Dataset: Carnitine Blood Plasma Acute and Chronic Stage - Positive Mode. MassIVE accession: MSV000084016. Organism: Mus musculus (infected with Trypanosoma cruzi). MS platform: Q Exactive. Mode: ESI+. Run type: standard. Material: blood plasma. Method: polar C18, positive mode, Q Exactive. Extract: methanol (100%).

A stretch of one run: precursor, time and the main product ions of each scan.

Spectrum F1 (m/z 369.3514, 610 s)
ions = [(67.055,21.0),(69.071,16.8),(81.070,39.7),(83.086,17.8),(93.070,18.0),(95.086,41.4),(105.070,24.5),(107.086,22.1),(109.101,33.3),(119.086,20.0),(121.101,13.8),(133.101,17.1),(135.117,26.1),(147.117,48.5),(149.133,12.3),(161.132,34.7),(175.148,11.5),(369.350,100.0)]

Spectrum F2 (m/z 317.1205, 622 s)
ions = [(74.923,2.4),(80.948,18.8),(84.901,2.3),(317.121,100.0)]

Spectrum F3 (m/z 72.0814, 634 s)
ions = [(53.039,1.1),(54.035,0.8),(55.019,3.4),(55.055,25.8),(56.050,1.6),(57.058,9.8),(70.066,0.8),(72.081,100.0)]

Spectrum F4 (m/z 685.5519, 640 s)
ions = [(105.070,3.2),(203.841,3.2),(303.130,3.0),(317.209,67.1),(350.811,2.7),(550.947,3.5),(685.551,100.0)]

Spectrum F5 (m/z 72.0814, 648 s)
ions = [(53.039,1.0),(54.035,0.8),(55.019,3.4),(55.055,27.0),(56.050,1.7),(57.058,10.9),(70.066,0.8),(72.081,100.0)]

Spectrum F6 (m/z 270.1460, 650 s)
ions = [(57.071,8.4),(62.983,7.4),(81.045,9.3),(95.061,9.8),(110.072,10.9),(122.071,12.5),(147.067,19.2),(148.087,9.0),(161.082,11.3),(178.784,7.9),(187.098,15.3),(188.094,17.3),(202.108,9.8),(229.120,16.7),(229.236,9.6),(230.127,8.3),(270.147,100.0)]

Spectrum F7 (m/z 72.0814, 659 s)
ions = [(53.039,1.1),(54.035,0.5),(55.019,3.9),(55.055,24.6),(56.050,1.6),(57.058,10.5),(70.066,1.0),(72.081,100.0)]

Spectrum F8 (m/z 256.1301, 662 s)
ions = [(57.071,11.4),(58.066,7.6),(81.045,7.8),(89.060,9.4),(111.079,7.5),(122.071,9.6),(132.056,7.2),(134.072,7.8),(137.082,10.0),(160.001,6.9),(173.082,10.6),(174.077,12.3),(176.093,11.9),(214.110,12.1),(215.102,9.7),(216.111,11.0),(239.148,14.2),(256.131,100.0)]

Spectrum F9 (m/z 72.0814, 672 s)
ions = [(53.039,0.9),(54.035,1.0),(55.019,3.4),(55.055,25.7),(56.050,1.5),(57.058,10.3),(70.066,0.8),(72.081,100.0)]

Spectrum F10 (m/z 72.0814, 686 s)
ions = [(53.039,1.0),(54.035,0.6),(55.019,4.5),(55.055,26.5),(56.050,1.9),(57.058,10.4),(70.066,1.0),(72.081,100.0)]

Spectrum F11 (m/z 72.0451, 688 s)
ions = [(53.039,3.5),(54.035,2.7),(55.019,17.0),(55.055,100.0),(56.050,6.5),(57.058,39.7),(70.066,4.4),(72.045,33.3)]

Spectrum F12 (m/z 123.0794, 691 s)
ions = [(54.035,2.5),(80.050,2.5),(81.045,4.6),(82.053,100.0),(95.050,5.4),(95.061,2.6),(96.056,2.5),(96.081,2.2),(106.066,2.4),(123.079,11.3)]

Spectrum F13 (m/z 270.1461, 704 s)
ions = [(57.071,7.8),(109.077,10.3),(110.071,10.3),(122.072,10.9),(133.983,9.4),(134.071,13.0),(147.066,11.1),(148.086,9.5),(151.098,7.2),(158.962,6.9),(160.088,7.7),(161.082,8.6),(187.098,9.5),(229.120,12.7),(270.147,100.0)]

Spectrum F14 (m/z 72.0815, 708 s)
ions = [(53.039,1.1),(54.035,0.7),(55.019,4.7),(55.055,24.8),(56.050,1.7),(57.058,10.2),(70.066,1.0),(72.081,100.0)]

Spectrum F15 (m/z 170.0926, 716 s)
ions = [(56.050,3.8),(59.061,7.0),(69.070,2.1),(72.081,2.3),(83.061,10.1),(84.045,2.1),(92.050,15.3),(93.058,24.1),(97.076,3.9),(98.072,5.6),(99.092,2.2),(111.092,2.1),(124.087,24.4),(125.071,3.8),(128.144,2.9),(128.951,3.7),(142.098,1.7),(170.096,100.0)]

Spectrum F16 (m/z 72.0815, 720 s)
ions = [(53.039,1.0),(54.035,0.6),(55.019,4.2),(55.055,27.1),(56.050,1.4),(57.058,11.0),(70.066,0.8),(72.081,100.0)]

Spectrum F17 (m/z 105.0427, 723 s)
ions = [(55.019,35.2),(64.019,100.0),(101.039,5.3),(105.045,78.4)]

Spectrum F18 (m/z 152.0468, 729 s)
ions = [(69.994,2.8),(78.999,9.0),(88.005,100.0),(97.010,19.7),(100.014,6.6),(111.020,95.4),(115.964,32.9),(116.972,5.3),(133.975,13.9),(138.980,7.0),(139.988,2.4)]

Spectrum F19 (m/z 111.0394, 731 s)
ions = [(78.999,3.9),(88.005,100.0),(97.010,52.5),(100.012,4.5),(106.015,2.2)]

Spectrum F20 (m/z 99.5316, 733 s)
ions = [(50.024,38.4),(55.055,48.9),(56.050,95.6),(57.045,81.8),(58.030,42.7),(58.066,40.2),(71.887,83.7),(72.045,47.4),(72.081,100.0),(82.066,51.5),(83.013,60.4)]

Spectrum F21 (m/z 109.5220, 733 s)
ions = [(72.938,4.0),(77.999,14.0),(86.007,3.6),(87.005,100.0),(96.010,12.2),(98.014,3.4)]

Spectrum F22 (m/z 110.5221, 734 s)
ions = [(72.938,5.4),(77.999,14.7),(87.005,100.0),(88.005,72.0),(90.948,4.1),(96.010,10.5),(97.010,35.2),(99.014,4.0)]

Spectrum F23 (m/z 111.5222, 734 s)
ions = [(88.005,100.0),(89.002,49.0),(97.010,61.0),(98.008,22.8),(100.011,13.3),(106.015,2.1)]

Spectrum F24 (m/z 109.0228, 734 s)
ions = [(65.993,4.8),(70.943,5.5),(71.941,7.4),(74.998,10.8),(77.002,14.9),(84.004,5.3),(86.007,100.0),(88.953,2.3),(89.009,3.9),(95.012,13.6),(98.014,30.9),(109.023,5.6)]

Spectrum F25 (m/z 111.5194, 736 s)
ions = [(56.965,2.7),(70.985,6.4),(78.999,2.3),(88.005,100.0),(89.002,51.5),(97.010,58.1),(98.008,26.7),(100.012,12.2)]

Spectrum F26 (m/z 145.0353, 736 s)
ions = [(60.987,4.0),(62.930,42.5),(78.998,7.2),(97.008,8.8),(103.956,15.0),(104.009,4.5),(121.966,100.0),(122.019,87.8),(140.030,7.1),(145.035,16.3)]

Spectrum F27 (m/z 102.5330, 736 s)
ions = [(56.966,100.0),(70.013,11.5),(79.019,38.9),(88.024,11.0)]

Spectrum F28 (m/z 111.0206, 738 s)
ions = [(56.966,2.2),(78.999,3.1),(87.005,6.7),(88.005,100.0),(97.010,54.9),(106.016,2.6),(111.021,5.2)]

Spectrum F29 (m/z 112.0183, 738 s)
ions = [(59.931,3.0),(70.959,5.8),(79.997,5.7),(88.005,5.4),(89.002,100.0),(98.008,63.6),(100.011,6.8),(107.013,3.3),(112.018,3.6)]

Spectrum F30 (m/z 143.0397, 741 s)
ions = [(60.958,2.5),(60.987,6.7),(71.082,2.2),(72.081,2.8),(78.998,12.7),(97.008,31.1),(100.957,2.7),(101.950,2.8),(102.013,12.5),(118.968,9.7),(119.968,2.3),(120.024,100.0),(138.034,43.9),(143.040,7.9)]

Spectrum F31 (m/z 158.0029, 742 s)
ions = [(60.987,2.5),(75.936,3.1),(78.998,27.6),(97.008,67.2),(102.013,2.3),(106.992,68.6),(112.112,2.2),(116.961,3.4),(120.024,8.6),(125.003,100.0),(130.008,15.7),(134.972,2.6),(148.018,14.7),(158.003,3.8)]

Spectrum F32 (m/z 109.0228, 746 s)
ions = [(67.055,2.7),(70.942,4.9),(71.941,4.0),(74.998,6.9),(77.002,14.5),(86.007,100.0),(88.953,2.7),(89.009,2.2),(95.012,12.1),(98.014,11.5)]

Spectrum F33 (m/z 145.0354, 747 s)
ions = [(60.987,4.9),(62.930,26.0),(78.998,8.1),(97.008,9.3),(103.956,10.0),(104.009,4.3),(121.966,66.7),(122.019,100.0),(140.030,6.4),(145.035,10.5)]

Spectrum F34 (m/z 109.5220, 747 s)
ions = [(72.938,4.3),(77.999,13.9),(86.007,3.5),(87.004,100.0),(96.010,10.0)]

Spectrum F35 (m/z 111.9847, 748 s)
ions = [(55.935,2.8),(70.942,17.4),(70.958,14.5),(77.013,3.4),(79.997,2.9),(88.005,11.2),(88.953,5.1),(88.969,4.9),(89.002,100.0),(97.010,5.1),(98.008,55.3),(100.012,2.5),(107.013,2.4)]

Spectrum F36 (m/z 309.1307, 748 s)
ions = [(59.931,11.5),(79.110,0.8),(84.960,7.2),(113.964,1.4),(115.865,1.6),(184.884,2.8),(199.871,3.1),(201.886,3.3),(217.881,0.9),(219.896,2.2),(239.865,1.3),(257.876,13.9),(262.882,1.0),(274.878,0.9),(280.894,4.0),(285.872,6.9),(309.131,100.0)]
